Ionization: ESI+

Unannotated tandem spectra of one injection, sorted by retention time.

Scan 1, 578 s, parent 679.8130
['677.4583': 100, '233.1712': 56, '677.1179': 50, '117.0894': 42, '267.1754': 37, '505.3286': 36, '676.7816': 34, '677.7935': 33, '313.1889': 29, '677.3914': 28, '467.3095': 27, '389.2605': 27, '115.0761': 25, '175.1313': 24, '282.1859': 22, '380.7450': 21, '466.7997': 21, '351.2282': 20, '387.2281': 19, '409.2638': 19, '137.1062': 19, '678.1328': 19]

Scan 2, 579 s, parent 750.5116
['750.5068': 100, '746.8400': 9, '748.8480': 8, '748.5106': 7, '746.5051': 7, '117.0906': 6, '233.1717': 6, '99.0797': 6, '747.5108': 6, '701.4700': 5, '175.1343': 5, '730.8352': 4, '747.1690': 4, '108.0870': 4, '273.1871': 4, '748.1783': 3, '215.1451': 3, '679.4684': 3, '305.8780': 3, '186.1259': 3, '157.1032': 3, '696.8029': 3]

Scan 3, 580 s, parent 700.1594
['117.0902': 100, '696.8093': 82, '697.1425': 73, '697.4767': 57, '101.0964': 56, '108.0864': 51, '700.1611': 47, '698.0067': 44, '447.2927': 44, '679.4578': 43, '563.3762': 39, '233.1775': 33, '431.2760': 33, '696.9658': 32, '137.1096': 32, '340.2304': 30, '696.4700': 29, '157.1024': 29, '427.7943': 28, '505.3286': 28, '402.2576': 27, '496.3206': 25]

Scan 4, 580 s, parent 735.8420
['735.8319': 100, '732.1565': 23, '731.8264': 21, '117.0904': 16, '569.3746': 10, '734.1804': 9, '247.8397': 8, '716.8259': 8, '733.2293': 8, '733.0052': 7, '570.3812': 7, '342.2141': 6, '716.1582': 6, '157.1165': 6, '233.1758': 5, '733.4769': 5, '683.1360': 5, '680.4756': 5, '373.2223': 5, '447.2776': 5, '732.4772': 5, '733.8607': 5]

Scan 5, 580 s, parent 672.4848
['668.7877': 100, '669.1197': 37, '117.0909': 33, '175.1360': 33, '669.4739': 33, '233.1739': 26, '108.0847': 25, '668.4623': 25, '670.9365': 22, '389.2518': 21, '99.0818': 20, '668.1334': 18, '621.4371': 17, '387.2351': 17, '670.6785': 16, '195.1477': 15, '438.2889': 15, '166.1266': 14, '115.0714': 14, '431.2898': 14, '157.1216': 13, '447.2984': 13]

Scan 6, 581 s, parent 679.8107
['676.7850': 100, '677.1184': 98, '117.0893': 93, '175.1325': 75, '233.1755': 70, '677.4513': 62, '496.3275': 52, '248.1649': 48, '157.1195': 44, '247.8303': 38, '467.3069': 37, '115.0761': 36, '380.2478': 36, '244.1659': 35, '99.0796': 35, '108.0843': 32, '505.3326': 32, '215.1454': 31, '81.0307': 31, '101.0962': 29, '267.1798': 29, '447.2972': 28]

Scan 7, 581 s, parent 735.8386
['735.8325': 100, '731.8247': 24, '732.1656': 23, '733.8339': 19, '733.5251': 15, '267.1838': 11, '734.1926': 10, '732.4918': 10, '101.0942': 8, '117.0885': 8, '716.4766': 8, '621.4268': 8, '115.0746': 7, '108.0860': 7, '732.8253': 7, '734.0103': 7, '81.0329': 6, '103.0744': 6, '505.3322': 6, '733.2303': 6, '233.1732': 6, '723.4797': 6]

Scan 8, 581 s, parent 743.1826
['686.7982': 100, '687.1321': 75, '740.4942': 66, '687.4702': 52, '741.5238': 51, '741.1638': 41, '740.1638': 40, '99.0793': 36, '417.2642': 34, '267.1766': 29, '739.4937': 25, '117.0906': 23, '740.8351': 23, '108.0885': 21, '549.3606': 21, '496.3629': 20, '569.3646': 19, '475.3268': 17, '409.2733': 17, '467.3094': 16, '445.2766': 15, '447.2921': 15]

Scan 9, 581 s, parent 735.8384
['735.8329': 100, '732.1639': 21, '734.1825': 10, '99.0818': 9, '733.4940': 9, '157.1196': 8, '716.4915': 8, '117.0894': 8, '682.1276': 7, '108.0827': 6, '687.1337': 6, '732.8146': 6, '175.1320': 5, '447.2858': 5, '686.7900': 5, '195.8058': 5, '81.0326': 4, '563.3765': 4, '233.1754': 4, '215.1471': 4, '569.3947': 4, '406.2710': 4]

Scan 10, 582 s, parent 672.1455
['668.4580': 100, '668.7938': 68, '668.1122': 41, '81.0304': 22, '233.1755': 20, '117.0912': 20, '273.1909': 19, '669.4659': 14, '215.1478': 14, '669.1245': 13, '108.0829': 11, '157.1189': 11, '175.1318': 11, '87.0418': 11, '195.8082': 11, '166.1245': 10, '253.8447': 10, '389.2484': 9, '137.1081': 9, '661.7883': 9, '667.7898': 8, '99.0757': 8]

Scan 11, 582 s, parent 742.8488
['687.1339': 100, '686.7954': 70, '740.5180': 62, '740.4991': 56, '687.4666': 45, '157.1240': 41, '740.8326': 41, '740.1476': 38, '687.8008': 35, '741.1644': 35, '395.2531': 30, '447.2958': 28, '316.2112': 28, '277.1797': 26, '117.0904': 26, '438.2923': 24, '739.5193': 24, '175.1333': 22, '159.1407': 21, '273.1839': 21, '505.3344': 21, '582.3768': 21]

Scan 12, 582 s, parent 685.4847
['682.4602': 100, '682.1306': 90, '682.7969': 67, '117.0899': 53, '683.1324': 37, '215.1490': 33, '233.1741': 33, '447.2996': 32, '175.1325': 29, '108.0864': 24, '496.3343': 22, '487.3252': 22, '371.2410': 21, '621.4209': 19, '273.1886': 19, '679.4541': 18, '137.1078': 17, '683.4590': 17, '683.4843': 17, '186.1269': 15, '331.2097': 15, '99.0838': 14]

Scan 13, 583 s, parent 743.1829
['686.8050': 100, '687.1393': 88, '740.4938': 87, '117.0904': 50, '740.8215': 48, '687.8026': 40, '504.3238': 36, '175.1327': 36, '740.1602': 36, '389.2520': 32, '505.3376': 32, '741.1699': 31, '743.1842': 24, '687.4722': 23, '137.1079': 22, '204.1608': 20, '247.8288': 20, '390.2650': 20, '533.3475': 20, '87.0406': 19, '99.0792': 18, '569.8853': 18]

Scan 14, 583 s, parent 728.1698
['725.4875': 100, '725.8198': 73, '726.4900': 72, '726.1564': 68, '157.1244': 45, '315.8788': 37, '453.2911': 33, '438.2837': 32, '701.8136': 30, '115.0781': 28, '679.4602': 26, '511.3357': 25, '496.3238': 25, '505.3356': 25, '668.4600': 23, '724.8195': 23, '409.2598': 23, '547.3692': 22, '371.2539': 22, '467.3108': 22, '301.2001': 21, '395.2498': 21]

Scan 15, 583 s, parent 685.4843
['682.4602': 100, '117.0906': 77, '682.7962': 67, '682.1323': 47, '175.1318': 45, '505.3421': 32, '99.0799': 31, '233.1757': 28, '371.2409': 27, '137.1087': 26, '447.2900': 26, '115.0753': 24, '679.4592': 24, '467.3098': 23, '157.1193': 20, '273.1909': 20, '302.2076': 19, '191.1293': 18, '267.1745': 18, '87.0419': 17, '447.3271': 17, '287.1981': 16]

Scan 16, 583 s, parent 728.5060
['725.8162': 100, '726.1540': 75, '725.4886': 60, '726.4950': 51, '117.0904': 40, '389.2453': 26, '175.1340': 24, '325.2183': 22, '467.3142': 21, '547.3568': 21, '172.1107': 20, '215.1408': 20, '621.4067': 18, '725.7302': 18, '115.0737': 16, '431.2774': 16, '395.2545': 16, '505.3333': 16, '562.3588': 14, '526.3611': 14, '99.0795': 14, '248.1631': 14]

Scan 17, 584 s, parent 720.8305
['717.1539': 100, '720.8264': 64, '717.4904': 59, '716.8224': 57, '717.8223': 18, '115.0769': 16, '233.1781': 14, '716.4879': 14, '718.4988': 13, '474.3006': 12, '701.8191': 12, '267.1780': 11, '667.4508': 10, '701.4944': 10, '718.9869': 10, '563.3818': 10, '717.2223': 9, '291.2155': 9, '717.9868': 9, '175.1327': 9, '491.3234': 8, '157.1046': 8]

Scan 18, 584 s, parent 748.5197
['745.1682': 100, '745.5001': 94, '745.8361': 82, '744.8224': 64, '746.1730': 55, '748.5269': 53, '746.5024': 42, '117.0890': 32, '175.1315': 24, '533.3507': 23, '108.0840': 19, '707.7009': 19, '736.4943': 18, '81.0308': 18, '721.8422': 18, '157.1157': 18, '291.8521': 16, '721.5432': 15, '723.4910': 15, '339.0983': 15, '393.2668': 14, '155.0810': 14]

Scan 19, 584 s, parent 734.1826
['731.4971': 100, '730.8239': 99, '731.1565': 98, '731.8293': 62, '730.5057': 24, '732.5071': 23, '175.1349': 19, '732.1653': 17, '117.0921': 16, '734.1917': 14, '730.1399': 14, '313.2286': 13, '563.3824': 12, '99.0790': 11, '204.1487': 11, '157.1202': 10, '447.2904': 10, '291.2209': 10, '299.9348': 10, '682.1236': 10, '640.9292': 9, '389.2440': 9]

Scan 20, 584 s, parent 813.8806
['813.8801': 100, '809.5400': 23, '764.8607': 18, '809.8727': 18, '812.2263': 15, '810.5370': 15, '687.1381': 10, '701.8071': 10, '811.8828': 8, '810.2294': 8, '172.9607': 7, '233.1731': 7, '810.1768': 7, '292.2232': 7, '811.5416': 7, '81.0316': 7, '812.0576': 6, '750.1659': 6, '518.7983': 6, '217.1076': 6, '706.6973': 6, '751.4549': 6]

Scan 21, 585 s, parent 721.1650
['721.1565': 100, '717.4856': 14, '717.1470': 13, '667.7828': 12, '701.8168': 12, '115.0745': 11, '719.4965': 10, '717.8295': 9, '718.8259': 8, '679.4548': 6, '718.7174': 5, '716.8234': 5, '166.1262': 5, '244.1659': 5, '117.0919': 5, '718.9894': 5, '701.4690': 4, '101.0600': 4, '99.0800': 4, '101.0931': 4, '718.5071': 4, '719.2000': 4]

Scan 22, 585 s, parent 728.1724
['726.4930': 100, '725.4850': 82, '117.0918': 74, '726.1525': 73, '725.8132': 66, '175.1297': 35, '233.1747': 34, '267.1744': 32, '409.2703': 32, '438.2950': 31, '467.2979': 31, '702.1613': 31, '325.8837': 31, '621.4213': 30, '186.1258': 29, '701.8140': 27, '719.4877': 26, '496.3407': 26, '219.1426': 26, '157.1212': 24, '547.3680': 23, '724.8549': 23]

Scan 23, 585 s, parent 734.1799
['730.8273': 100, '731.4984': 72, '731.1644': 63, '730.4881': 42, '731.8297': 28, '175.1361': 23, '115.0744': 21, '99.0800': 19, '732.4665': 14, '157.1206': 13, '117.0914': 13, '621.4151': 11, '447.2995': 11, '233.1716': 10, '730.1647': 9, '732.1652': 9, '186.1208': 9, '732.0794': 9, '302.7003': 8, '103.0733': 8, '137.1083': 8, '224.1670': 8]

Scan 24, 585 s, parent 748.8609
['745.8361': 100, '745.1642': 82, '745.5006': 76, '746.4991': 55, '746.1595': 49, '748.8604': 43, '117.0898': 39, '175.1339': 39, '744.8267': 36, '701.4691': 30, '477.3032': 27, '151.1004': 26, '648.4285': 26, '179.1170': 26, '747.1718': 26, '346.1975': 25, '347.2194': 25, '743.1998': 25, '99.0792': 25, '166.1281': 24, '744.9906': 24, '429.2754': 24]

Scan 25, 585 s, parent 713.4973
['711.4802': 100, '711.1360': 96, '710.8029': 81, '687.1441': 39, '711.8055': 34, '409.2680': 29, '692.4708': 29, '108.0866': 26, '563.3837': 25, '99.0809': 24, '467.3146': 23, '115.0724': 23, '710.9634': 23, '244.1649': 22, '709.4951': 22, '495.3291': 22, '710.5036': 22, '364.2283': 21, '607.4029': 21, '679.4736': 20, '710.1485': 19, '117.0901': 19]

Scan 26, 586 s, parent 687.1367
['687.1366': 100, '117.0904': 2, '685.4756': 2, '685.4632': 2, '215.1446': 2, '233.1740': 2, '389.2542': 2, '679.4573': 2, '685.1520': 2, '175.1316': 2, '267.1765': 2, '108.0861': 2, '186.1219': 2, '563.3720': 2, '99.0810': 1, '496.3317': 1, '447.2894': 1, '325.2161': 1, '525.3450': 1, '137.1071': 1, '305.8761': 1, '409.2674': 1]

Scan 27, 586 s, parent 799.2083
['799.2089': 100, '795.5396': 22, '795.2085': 15, '794.8615': 12, '687.1300': 11, '796.5513': 8, '506.3450': 8, '686.8071': 8, '779.8609': 7, '797.5436': 7, '761.4942': 5, '780.1909': 5, '795.8633': 5, '101.0952': 5, '409.2563': 5, '446.2956': 5, '796.0262': 5, '797.2399': 4, '716.9207': 4, '253.0984': 4, '700.7792': 4, '796.1955': 4]

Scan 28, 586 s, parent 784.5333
['784.5339': 100, '780.5269': 72, '780.8655': 29, '781.2014': 17, '780.1915': 15, '781.5244': 13, '735.5001': 10, '782.5400': 10, '117.0883': 10, '730.4833': 9, '735.8467': 9, '686.8098': 8, '782.8674': 8, '159.1364': 6, '447.2976': 6, '721.9267': 6, '278.0477': 6, '765.5209': 6, '230.1470': 6, '764.8471': 6, '706.4565': 5, '349.1357': 5]

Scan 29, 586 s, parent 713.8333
['711.1443': 100, '710.8106': 58, '711.4882': 55, '710.5030': 27, '711.8067': 27, '687.1287': 23, '117.0870': 22, '175.1296': 21, '431.2733': 19, '157.1194': 17, '496.3394': 17, '137.1061': 16, '710.1541': 16, '389.2503': 15, '547.8625': 14, '291.2165': 14, '679.4573': 13, '712.1415': 13, '235.1669': 12, '677.4331': 12, '186.1228': 12, '344.9923': 12]

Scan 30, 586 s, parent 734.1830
['731.1661': 100, '731.5011': 75, '730.8277': 37, '730.4894': 37, '731.8321': 25, '734.1738': 21, '117.0931': 14, '173.0798': 11, '540.3569': 11, '99.0812': 11, '732.4927': 10, '716.4930': 10, '258.1643': 9, '447.3038': 9, '622.4307': 9, '467.8105': 8, '732.1859': 8, '409.2671': 8, '259.1758': 8, '666.4495': 8, '352.2293': 7, '724.3346': 7]

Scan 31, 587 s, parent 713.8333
['711.4758': 100, '710.8093': 67, '117.0925': 32, '489.3197': 32, '711.2210': 30, '711.1512': 25, '233.1718': 23, '306.2035': 22, '496.3286': 21, '273.1948': 19, '101.0965': 18, '711.8248': 18, '711.9631': 17, '712.1475': 17, '186.1223': 16, '166.1240': 16, '687.1537': 16, '175.1328': 16, '524.3527': 15, '516.3411': 15, '621.4159': 15, '458.2984': 14]

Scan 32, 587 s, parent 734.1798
['731.1653': 100, '730.8267': 80, '730.4879': 52, '732.4944': 31, '731.4899': 28, '731.8306': 25, '117.0902': 20, '81.0316': 19, '175.1308': 19, '732.1749': 17, '482.3067': 15, '731.5467': 14, '734.1766': 14, '730.1487': 12, '166.1282': 11, '389.2577': 11, '433.2726': 11, '496.3270': 11, '273.1879': 10, '702.1483': 10, '505.3301': 10, '264.1824': 9]

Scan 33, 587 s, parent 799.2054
['799.2067': 100, '795.5389': 15, '795.2126': 14, '794.8721': 10, '797.5367': 9, '735.8328': 9, '687.1366': 7, '750.1669': 7, '795.8798': 7, '745.4883': 7, '619.3831': 7, '750.5016': 7, '574.8860': 6, '535.3660': 6, '780.4338': 6, '796.5538': 6, '408.7732': 6, '736.1663': 6, '796.8571': 5, '720.8403': 5, '217.1011': 5, '741.1648': 5]

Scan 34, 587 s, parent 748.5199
['745.4951': 100, '745.1573': 65, '744.8340': 63, '745.8435': 59, '748.5251': 49, '746.1774': 29, '621.4189': 23, '87.0456': 22, '117.0919': 21, '196.1454': 21, '157.1207': 21, '99.0795': 19, '447.2971': 17, '737.4848': 16, '175.1328': 16, '746.5001': 16, '505.3341': 15, '273.1817': 15, '746.4561': 14, '739.5211': 14, '736.0496': 13, '745.0359': 13]

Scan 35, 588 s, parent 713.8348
['711.1489': 100, '711.4792': 64, '711.8168': 41, '710.8088': 39, '117.0901': 30, '640.4209': 20, '87.0439': 20, '503.3218': 18, '711.2049': 18, '233.1755': 17, '518.8432': 16, '603.4035': 16, '709.9926': 16, '447.2991': 15, '505.3457': 15, '687.4689': 15, '496.3256': 15, '157.1027': 14, '262.8378': 14, '175.1341': 14, '306.1972': 14, '325.2166': 14]

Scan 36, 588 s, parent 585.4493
['585.4479': 100, '309.8770': 5, '243.1485': 5, '249.0148': 5, '195.0927': 5, '241.0298': 5, '261.0708': 4, '270.1351': 4, '339.1760': 4, '87.0453': 4, '467.8095': 4, '540.3934': 4, '558.0133': 4, '366.7596': 4, '521.3332': 4, '530.3942': 4, '569.3682': 4, '579.3320': 4, '583.1455': 4, '226.9502': 4, '311.2914': 4, '323.0357': 4]

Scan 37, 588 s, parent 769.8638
['765.8531': 100, '769.8576': 72, '766.1874': 49, '766.5302': 44, '750.8397': 19, '497.3073': 13, '768.2110': 12, '737.4987': 12, '115.0796': 12, '81.0312': 12, '716.1563': 11, '720.8185': 11, '99.0844': 10, '750.1634': 10, '751.1694': 10, '87.0421': 10, '728.4178': 9, '447.3071': 9, '764.8181': 9, '687.4614': 9, '612.4307': 9, '765.9947': 9]

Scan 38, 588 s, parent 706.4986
['702.8116': 100, '687.1395': 59, '117.0913': 40, '687.4657': 37, '702.4852': 37, '703.4752': 35, '686.7784': 27, '257.1662': 25, '389.2505': 25, '447.2919': 25, '175.1348': 23, '195.8040': 21, '315.8762': 21, '679.4652': 21, '703.1501': 20, '445.2779': 20, '157.1205': 19, '704.4937': 19, '233.1715': 18, '81.0322': 17, '431.2812': 17, '704.0518': 16]

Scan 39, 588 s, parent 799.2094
['799.2037': 100, '797.5480': 15, '750.1768': 6, '735.8327': 6, '795.8802': 5, '795.5497': 5, '795.2017': 5, '99.0807': 4, '175.1316': 4, '797.2222': 4, '621.4372': 4, '642.4212': 4, '325.1357': 4, '267.8385': 4, '117.0889': 3, '208.9140': 3, '383.9227': 3, '767.0391': 3, '745.1633': 3, '794.5325': 3, '233.1755': 3, '737.4966': 3]

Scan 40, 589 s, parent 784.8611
['784.8661': 100, '735.5168': 20, '765.1866': 19, '782.5465': 18, '780.8608': 17, '781.5416': 17, '735.8203': 15, '730.1301': 13, '764.8501': 13, '215.1506': 12, '541.3458': 11, '687.4700': 11, '563.3793': 10, '781.0291': 10, '233.1763': 10, '686.7850': 9, '782.8679': 9, '593.3925': 9, '244.1602': 9, '730.8167': 9, '780.9172': 9, '783.2182': 8]

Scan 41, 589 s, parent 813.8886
['813.8818': 100, '811.8857': 15, '117.0902': 10, '811.5691': 10, '687.1396': 9, '755.1781': 7, '810.5390': 6, '554.3682': 6, '809.5386': 6, '809.8721': 6, '812.2417': 6, '282.2084': 5, '621.4329': 5, '99.0765': 4, '417.2200': 4, '739.4872': 4, '758.4234': 4, '547.3395': 4, '198.1265': 4, '173.0698': 4, '249.0823': 4, '766.1859': 4]

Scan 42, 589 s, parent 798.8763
['798.8754': 100, '794.8690': 16, '797.2325': 12, '401.2688': 6, '744.8398': 6, '750.4966': 6, '795.2144': 6, '796.5693': 6, '701.8053': 5, '688.1344': 5, '795.0483': 5, '117.0871': 5, '796.8549': 5, '447.2915': 5, '326.2135': 5, '99.0811': 4, '243.1241': 4, '719.7864': 4, '175.1337': 4, '586.4136': 4, '736.1677': 4, '209.0376': 4]

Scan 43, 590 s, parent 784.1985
['784.1986': 100, '780.1910': 45, '780.5373': 26, '780.8630': 16, '782.5391': 12, '779.8676': 11, '735.8350': 10, '781.1819': 9, '233.1792': 8, '532.3409': 7, '782.2113': 7, '735.4903': 7, '725.4927': 5, '781.0269': 5, '331.2248': 5, '389.2431': 5, '764.8659': 5, '117.0934': 5, '313.1872': 5, '342.9106': 5, '157.1176': 5, '781.8666': 5]

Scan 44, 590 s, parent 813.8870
['813.8815': 100, '811.8881': 12, '811.8592': 11, '720.8306': 10, '755.8445': 10, '809.5569': 10, '737.4960': 10, '809.8782': 9, '810.2053': 9, '812.2580': 8, '760.1993': 8, '756.1793': 7, '771.5192': 7, '811.5807': 7, '157.1197': 7, '811.6366': 7, '721.1724': 6, '810.5256': 6, '783.8534': 6, '812.0560': 6, '379.2306': 6, '467.1808': 6]

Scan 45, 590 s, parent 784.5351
['784.5277': 100, '780.5277': 14, '780.1983': 6, '487.8458': 5, '621.4180': 5, '273.1853': 5, '781.1960': 4, '534.3530': 4, '781.5283': 4, '769.5449': 4, '233.1712': 4, '759.5229': 4, '633.4333': 4, '730.1687': 4, '663.4506': 3, '488.8188': 3, '101.0960': 3, '468.3128': 3, '337.1720': 3, '369.2531': 3, '735.5046': 3, '736.1808': 3]

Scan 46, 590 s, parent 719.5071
['716.1531': 100, '716.8234': 76, '716.4892': 70, '719.5062': 44, '717.1593': 42, '215.1501': 26, '717.2090': 25, '331.2025': 23, '108.0857': 22, '679.4752': 21, '137.1044': 20, '175.1302': 20, '389.2479': 20, '115.0762': 20, '661.4491': 19, '302.2132': 18, '460.2994': 18, '505.3340': 18, '605.4130': 18, '715.5488': 17, '447.2916': 16, '633.4235': 16]

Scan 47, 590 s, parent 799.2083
['799.2086': 100, '797.5567': 13, '750.5055': 5, '117.0917': 4, '794.8820': 4, '795.5652': 4, '721.1489': 4, '101.0955': 3, '795.8900': 3, '740.8438': 3, '796.5279': 3, '797.2062': 3, '784.5167': 3, '581.4189': 3, '691.5577': 3, '745.4875': 3, '744.4635': 3, '349.8599': 3, '477.2972': 3, '662.4376': 3, '705.8359': 3, '765.5236': 3]

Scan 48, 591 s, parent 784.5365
['784.5324': 100, '780.5244': 12, '782.5469': 11, '780.8723': 6, '117.0926': 5, '781.5392': 5, '782.8859': 5, '736.1605': 4, '735.5028': 4, '725.8174': 4, '730.5054': 3, '769.5207': 3, '175.1321': 3, '179.1142': 3, '620.4233': 3, '233.1718': 3, '518.8377': 3, '315.8785': 3, '159.1257': 3, '620.9169': 3, '335.2133': 2, '115.0710': 2]

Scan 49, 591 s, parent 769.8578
['769.8572': 100, '765.8560': 33, '766.5156': 16, '768.1935': 10, '766.1794': 10, '767.8598': 9, '750.5197': 8, '503.3215': 7, '496.3235': 7, '711.1395': 6, '750.8381': 6, '767.4943': 6, '175.1319': 6, '737.4937': 6, '720.8197': 5, '619.3994': 5, '101.0948': 5, '233.1773': 5, '535.3507': 5, '357.2244': 4, '621.4170': 4, '721.8202': 4]

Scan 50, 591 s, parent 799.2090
['799.2072': 100, '797.5551': 9, '797.2162': 5, '795.2123': 5, '233.1712': 4, '797.0383': 4, '797.6140': 4, '796.5455': 4, '215.1458': 3, '283.1824': 3, '721.1589': 3, '721.8243': 3, '721.4939': 3, '664.9764': 3, '787.7139': 3, '796.0413': 3, '381.1963': 3, '419.2867': 3, '554.8776': 2, '518.8456': 2, '667.7982': 2, '723.4830': 2]

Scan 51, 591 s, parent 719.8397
['716.4852': 100, '716.1592': 41, '117.0909': 34, '716.8217': 34, '719.8379': 30, '99.0798': 29, '108.0854': 27, '447.2946': 26, '717.1511': 25, '331.2267': 24, '547.8512': 23, '281.8591': 22, '717.4866': 21, '467.3127': 19, '717.9857': 19, '137.1085': 18, '175.1305': 18, '554.3702': 18, '438.2889': 15, '301.1985': 14, '215.1476': 14, '186.1259': 13]

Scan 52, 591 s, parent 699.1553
['696.7974': 100, '696.1383': 73, '696.4619': 73, '81.0296': 50, '117.0902': 47, '697.4899': 39, '389.2485': 31, '99.0804': 30, '438.2905': 30, '505.3294': 29, '408.2604': 27, '583.4030': 24, '697.1373': 24, '696.9507': 23, '339.9040': 22, '677.4579': 22, '175.1300': 22, '696.7065': 22, '115.0767': 21, '690.9741': 21, '447.3015': 20, '228.1542': 20]

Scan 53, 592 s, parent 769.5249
['769.5225': 100, '765.5196': 33, '765.8577': 28, '767.8687': 15, '766.1779': 10, '767.5327': 9, '247.8338': 8, '215.1463': 7, '766.5227': 6, '233.1735': 6, '115.0745': 5, '750.5030': 5, '767.1516': 5, '224.1682': 4, '253.8527': 4, '281.1811': 4, '235.1663': 4, '99.0810': 4, '638.7370': 4, '101.0975': 4, '750.4283': 4, '765.5868': 4]

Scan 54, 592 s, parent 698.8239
['696.8062': 100, '696.1329': 92, '117.0903': 84, '696.4742': 65, '696.7108': 65, '697.1328': 52, '696.9737': 44, '175.1315': 39, '466.2999': 35, '496.3258': 34, '437.2770': 33, '409.2734': 32, '467.3110': 31, '379.2367': 30, '525.3518': 29, '244.1616': 27, '437.7950': 26, '186.1265': 26, '695.4935': 26, '273.1856': 26, '445.2765': 24, '233.1761': 23]

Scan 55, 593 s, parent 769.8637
['769.8568': 100, '768.1973': 12, '765.8629': 11, '767.5199': 9, '766.5101': 8, '766.1850': 7, '750.1783': 6, '721.4945': 6, '750.5003': 6, '115.0762': 5, '767.8674': 5, '117.0889': 5, '339.8945': 4, '720.8246': 4, '87.0424': 4, '561.3670': 3, '166.1289': 3, '687.4750': 3, '767.7626': 3, '108.0854': 3, '159.1322': 3, '175.1255': 3]

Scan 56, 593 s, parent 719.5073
['719.5074': 100, '716.4818': 85, '716.8097': 65, '717.4841': 65, '233.1759': 58, '716.1579': 56, '447.2911': 54, '717.5248': 48, '185.1223': 47, '186.1226': 46, '489.3202': 42, '175.1337': 41, '505.3311': 37, '439.2928': 37, '369.2467': 35, '215.1484': 32, '302.2112': 32, '389.2509': 32, '467.8075': 32, '99.0808': 30, '677.4529': 29, '713.8494': 28]

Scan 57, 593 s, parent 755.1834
['755.1810': 100, '751.1732': 52, '751.5129': 47, '701.8106': 23, '735.5021': 16, '735.8273': 15, '753.5406': 15, '702.1343': 15, '750.8434': 14, '686.8101': 11, '547.3651': 10, '612.4161': 10, '505.3317': 9, '497.3183': 9, '752.0312': 9, '750.5068': 9, '233.1631': 9, '343.2524': 8, '306.2172': 8, '706.1484': 8, '752.4695': 8, '262.8269': 8]

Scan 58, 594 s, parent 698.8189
['696.4653': 100, '696.1339': 98, '696.8046': 66, '247.8301': 35, '117.0929': 31, '695.4769': 30, '115.0752': 29, '175.1326': 24, '305.8669': 24, '233.1726': 24, '696.7045': 23, '696.9837': 22, '466.2977': 22, '503.3120': 21, '215.1466': 20, '408.2530': 20, '273.1869': 19, '525.8589': 19, '438.2816': 18, '379.2405': 17, '697.1290': 17, '467.3074': 17]

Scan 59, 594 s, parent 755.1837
['755.1838': 100, '751.5145': 19, '751.8416': 17, '753.5331': 16, '751.1754': 15, '736.1726': 15, '750.8446': 13, '701.8188': 11, '687.1398': 11, '735.4929': 10, '205.8155': 10, '670.4438': 9, '157.1250': 8, '730.1467': 8, '438.2855': 8, '360.2482': 7, '175.1351': 7, '547.3668': 7, '752.2029': 6, '353.7571': 6, '431.2801': 6, '680.4364': 6]

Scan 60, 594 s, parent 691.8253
['688.1414': 100, '687.8093': 36, '166.1287': 34, '688.4625': 21, '652.6859': 21, '244.1647': 17, '108.0841': 16, '233.1729': 16, '687.1394': 16, '689.4520': 16, '175.1363': 15, '688.8184': 14, '689.1295': 14, '689.4839': 13, '524.3470': 13, '680.8234': 13, '215.1439': 12, '117.0904': 11, '302.2054': 11, '99.0823': 11, '689.2070': 11, '561.3695': 11]

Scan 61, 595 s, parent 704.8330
['702.1455': 100, '701.4748': 99, '701.8077': 96, '702.4734': 43, '621.4166': 28, '117.0902': 26, '99.0815': 18, '702.8170': 16, '267.1743': 15, '438.2882': 13, '137.1070': 12, '166.1291': 12, '215.1454': 12, '447.2889': 12, '175.1337': 11, '679.4605': 11, '561.3597': 11, '703.0186': 10, '233.1705': 10, '248.1651': 10, '704.8324': 9, '603.9087': 9]

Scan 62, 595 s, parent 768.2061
['765.5167': 100, '765.1891': 90, '764.8511': 66, '765.8472': 40, '764.5078': 24, '768.1962': 24, '721.4960': 14, '175.1325': 12, '766.1398': 12, '87.0454': 11, '766.5259': 11, '745.5056': 11, '722.4861': 11, '766.2021': 11, '518.8300': 11, '117.0863': 10, '730.3058': 10, '720.8265': 9, '764.1866': 9, '764.1398': 9, '460.2919': 9, '677.4457': 9]

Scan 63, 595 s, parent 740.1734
['736.5015': 100, '736.1688': 93, '740.1625': 42, '686.7958': 41, '736.8371': 32, '687.1368': 22, '737.1775': 15, '721.1525': 14, '737.4970': 12, '687.4782': 12, '720.8178': 11, '721.4937': 10, '735.8273': 9, '738.5120': 8, '706.4700': 7, '687.8093': 7, '738.0415': 7, '253.1629': 6, '233.1740': 6, '447.2947': 5, '157.1211': 5, '738.4673': 5]
